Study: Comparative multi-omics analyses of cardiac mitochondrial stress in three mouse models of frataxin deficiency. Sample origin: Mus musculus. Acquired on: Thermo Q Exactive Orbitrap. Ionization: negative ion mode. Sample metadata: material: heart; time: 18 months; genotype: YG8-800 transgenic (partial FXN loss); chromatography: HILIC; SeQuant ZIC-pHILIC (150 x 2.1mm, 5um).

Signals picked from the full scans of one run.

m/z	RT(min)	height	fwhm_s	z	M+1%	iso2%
334.969	16.51	2.7e4	39	-	-	-
292.958	16.53	8.2e4	153	-	-	-
434.928	16.53	4.1e4	128	-	-	-
250.948	16.55	6.4e4	153	-	-	-
194.896	16.55	3.0e4	21	-	-	-
274.880	16.57	5.8e4	42	-	-	-
216.854	16.59	8.1e4	20	-	-	-
294.831	16.59	3.1e4	19	-	-	-
329.924	16.59	3.0e4	81	-	-	-
217.854	16.59	2.1e4	20	-	-	-
192.911	16.62	2.4e5	70	-	-	-
116.934	16.62	2.8e4	8	-	-	-
132.900	16.62	2.3e4	66	-	-	-
350.860	16.64	6.7e4	36	1	28	-
180.030	16.64	2.7e4	372	-	-	-
196.903	16.66	1.9e5	74	-	-	-
273.883	16.66	1.5e5	39	-	-	-
136.892	16.66	1.2e5	73	-	-	-
118.927	16.66	6.5e4	75	-	-	-
135.895	16.66	4.6e4	73	-	-	-
169.098	16.66	4.3e4	385	-	-	-
194.897	16.66	3.5e4	20	-	-	-
270.889	16.68	4.2e4	38	-	-	-
394.906	16.68	2.9e4	91	-	-	-
150.001	16.68	2.8e4	13	-	-	-
141.011	16.68	2.5e4	81	-	-	-
123.045	16.68	2.2e4	263	-	-	-
235.011	16.73	2.4e4	47	-	-	-
260.976	16.77	1.2e5	156	-	-	-
194.897	16.77	2.8e4	63	-	-	-
169.051	16.77	2.6e4	276	-	-	-
470.895	16.77	2.0e4	27	-	-	-
235.953	16.80	1.3e5	56	-	-	-
313.931	16.80	2.4e4	46	-	-	-
114.936	16.82	6.0e4	126	-	-	-
196.984	16.82	4.2e4	28	-	-	-
150.001	16.82	3.3e4	9	-	-	-
116.934	16.82	3.0e4	12	-	-	-
109.029	16.84	3.8e4	283	-	-	-
120.035	16.89	2.5e4	159	-	-	-
177.034	16.91	3.1e4	114	-	-	-
176.035	16.93	3.3e4	183	-	-	-
534.887	16.98	2.1e4	120	-	-	-
147.020	17.09	7.0e4	298	-	-	-
119.039	17.09	3.7e4	42	-	-	-
116.934	17.09	2.5e4	22	-	-	-
135.045	17.11	8.9e4	394	-	-	-
127.001	17.11	4.1e4	81	-	-	-
174.955	17.11	2.6e4	144	-	-	-
119.030	17.13	3.0e4	39	-	-	-
122.025	17.15	2.1e5	7	-	-	-
167.035	17.15	4.4e4	322	-	-	-
158.950	17.20	2.0e4	117	-	-	-
162.983	17.22	2.3e4	175	-	-	-
117.929	17.24	2.5e5	79	1	9	-
114.934	17.27	1.1e5	82	-	-	-
141.011	17.27	4.3e4	51	-	-	-
119.031	17.27	3.2e4	40	-	-	-
122.025	17.29	2.2e5	8	-	-	-
270.942	17.29	2.1e4	70	-	-	-
239.140	17.31	5.1e4	285	-	-	-
159.103	17.31	2.3e4	104	-	-	-
282.958	17.36	1.0e5	118	-	-	-
122.025	17.42	2.3e5	26	-	-	-
153.019	17.42	8.1e4	391	-	-	-
368.977	17.42	3.3e4	70	-	-	-
163.040	17.42	3.2e4	290	-	-	-
119.031	17.45	2.8e4	27	-	-	-
92.034	17.47	3.1e4	285	-	-	-
556.869	17.47	2.1e4	54	-	-	-
181.009	17.51	1.3e5	93	-	-	-
161.036	17.51	3.7e4	285	-	-	-
116.934	17.51	2.6e4	54	-	-	-
214.981	17.54	7.6e4	149	-	-	-
155.035	17.54	3.8e4	389	-	-	-
516.931	17.54	3.3e4	85	-	-	-
370.881	17.54	2.0e4	71	-	-	-
178.014	17.54	2.0e4	184	-	-	-
364.960	17.56	7.1e4	93	-	-	-
391.021	17.56	4.1e4	290	-	-	-
134.025	17.58	3.4e4	285	-	-	-
116.043	17.58	2.0e4	249	-	-	-
141.011	17.60	4.6e4	40	-	-	-
177.032	17.60	4.3e4	169	-	-	-
452.939	17.60	3.7e4	125	-	-	-
119.031	17.60	3.1e4	19	-	-	-
172.970	17.60	2.2e4	162	-	-	-
232.925	17.65	2.9e4	118	-	-	-
112.937	17.67	7.1e4	13	-	-	-
345.015	17.67	6.2e4	73	-	-	-
143.991	17.69	8.6e4	83	-	-	-
141.012	17.69	3.9e4	31	-	-	-
119.039	17.69	2.7e4	24	-	-	-
427.018	17.69	2.5e4	67	-	-	-
119.031	17.69	2.4e4	8	-	-	-
492.990	17.69	2.1e4	67	-	-	-
370.935	17.69	2.0e4	116	-	-	-
291.027	17.71	3.4e4	283	-	-	-
150.001	17.71	3.0e4	42	-	-	-
296.984	17.71	2.6e4	65	-	-	-
224.023	17.71	2.2e4	82	-	-	-
142.996	17.74	5.5e4	78	-	-	-
223.029	17.74	2.5e4	117	-	-	-
141.023	17.76	4.5e4	82	-	-	-
246.981	17.78	1.2e5	79	-	-	-
173.957	17.78	4.1e4	138	-	-	-
123.028	17.78	2.1e4	233	-	-	-
115.040	17.80	2.9e5	180	-	-	-
410.987	17.80	3.9e4	71	-	-	-
469.029	17.80	3.6e4	63	-	-	-
446.964	17.80	3.6e4	78	-	-	-
374.961	17.80	3.3e4	100	-	-	-
223.020	17.83	2.9e5	89	-	-	-
305.023	17.83	1.6e5	75	-	-	-
387.026	17.83	8.7e4	70	-	-	-
180.017	17.83	5.8e4	112	-	-	-
388.892	17.83	4.0e4	83	-	-	-
118.969	17.83	3.8e4	92	-	-	-
119.039	17.83	3.0e4	22	-	-	-
213.026	17.83	2.4e4	186	-	-	-
263.012	17.85	8.9e4	82	-	-	-
264.039	17.85	2.3e4	89	-	-	-
137.003	17.89	2.2e5	130	-	-	-
232.979	17.89	8.8e4	104	-	-	-
204.970	17.89	6.7e4	77	-	-	-
118.918	17.89	4.6e4	20	-	-	-
286.974	17.89	4.5e4	69	-	-	-
299.002	17.89	3.7e4	132	-	-	-
119.030	17.89	2.9e4	12	-	-	-
438.899	17.89	2.0e4	100	-	-	-
179.044	17.92	6.3e4	408	-	-	-
119.031	17.92	2.4e4	14	-	-	-
328.984	17.94	5.8e4	77	-	-	-
261.017	17.94	4.5e4	81	-	-	-
100.986	17.94	4.2e4	78	-	-	-
167.021	17.94	2.4e4	77	-	-	-
119.947	17.94	2.1e4	74	-	-	-
263.035	17.96	1.9e5	117	-	-	-
256.991	17.96	1.2e5	134	-	-	-
122.025	17.98	2.3e5	15	-	-	-
116.972	17.98	1.1e5	94	-	-	-
101.981	17.98	2.7e4	65	-	-	-
365.032	18.03	3.3e4	66	-	-	-
283.028	18.05	7.7e4	23	-	-	-
133.014	18.08	2.4e5	18	1	5	-
202.026	18.08	4.0e4	15	-	-	-
236.992	18.08	2.9e4	23	-	-	-
299.006	18.08	2.6e4	8	-	-	-
148.025	18.08	2.1e4	26	-	-	-
236.971	18.10	2.3e4	18	-	-	-
149.009	18.10	2.0e4	21	-	-	-
198.931	18.10	2.0e4	11	-	-	-
103.004	18.12	1.7e5	23	-	-	-
89.996	18.12	7.9e4	22	-	-	-
103.999	18.12	5.3e4	19	-	-	-
91.004	18.15	1.0e5	23	-	-	-
154.975	18.17	7.9e4	26	-	-	-
138.980	18.17	2.1e4	18	-	-	-
92.011	18.19	2.8e5	19	-	-	-
88.988	18.19	4.6e4	23	-	-	-
103.015	18.21	3.2e4	23	-	-	-
181.009	18.26	1.5e5	32	-	-	-
260.976	18.26	5.4e4	19	-	-	-
153.991	18.26	2.8e4	34	-	-	-
156.921	18.28	2.3e4	18	-	-	-
132.982	18.31	2.3e4	19	-	-	-
138.910	18.31	2.3e4	25	-	-	-
90.020	18.33	1.0e5	30	-	-	-
73.017	18.33	5.9e4	21	-	-	-
76.988	18.33	4.0e4	10	-	-	-
124.004	18.35	4.2e4	17	-	-	-
201.906	18.37	6.1e4	18	-	-	-
161.913	18.37	4.0e4	18	-	-	-
186.958	18.37	2.8e4	16	-	-	-
159.965	18.40	3.3e4	18	-	-	-
219.175	18.47	7.2e4	28	1	16	-
181.947	18.49	1.7e5	21	-	-	-
124.004	18.51	5.3e4	12	-	-	-
174.947	18.51	4.4e4	26	-	-	-
216.928	18.51	4.0e4	23	-	-	-
242.985	18.51	2.9e4	21	-	-	-
301.906	18.51	2.1e4	16	-	-	-
147.946	18.51	2.1e4	10	-	-	-
191.020	18.53	1.0e5	16	-	-	-
199.170	18.53	4.8e4	39	-	-	-
182.988	18.53	4.2e4	22	-	-	-
139.040	18.53	1.9e4	28	-	-	-
426.022	18.56	4.8e4	18	-	-	-
78.959	18.56	3.6e4	27	-	-	-
188.939	18.56	3.0e4	23	-	-	-
263.950	18.56	2.8e4	18	-	-	-
94.993	18.56	2.0e4	19	-	-	-
137.004	18.58	1.5e5	18	-	-	-
143.991	18.58	1.2e5	22	-	-	-
250.948	18.58	1.0e5	14	-	-	-
101.981	18.58	9.6e4	21	-	-	-
255.233	18.58	8.9e4	26	-	-	-
100.986	18.58	7.1e4	29	-	-	-
263.035	18.58	6.5e4	15	-	-	-
204.970	18.58	6.3e4	27	-	-	-
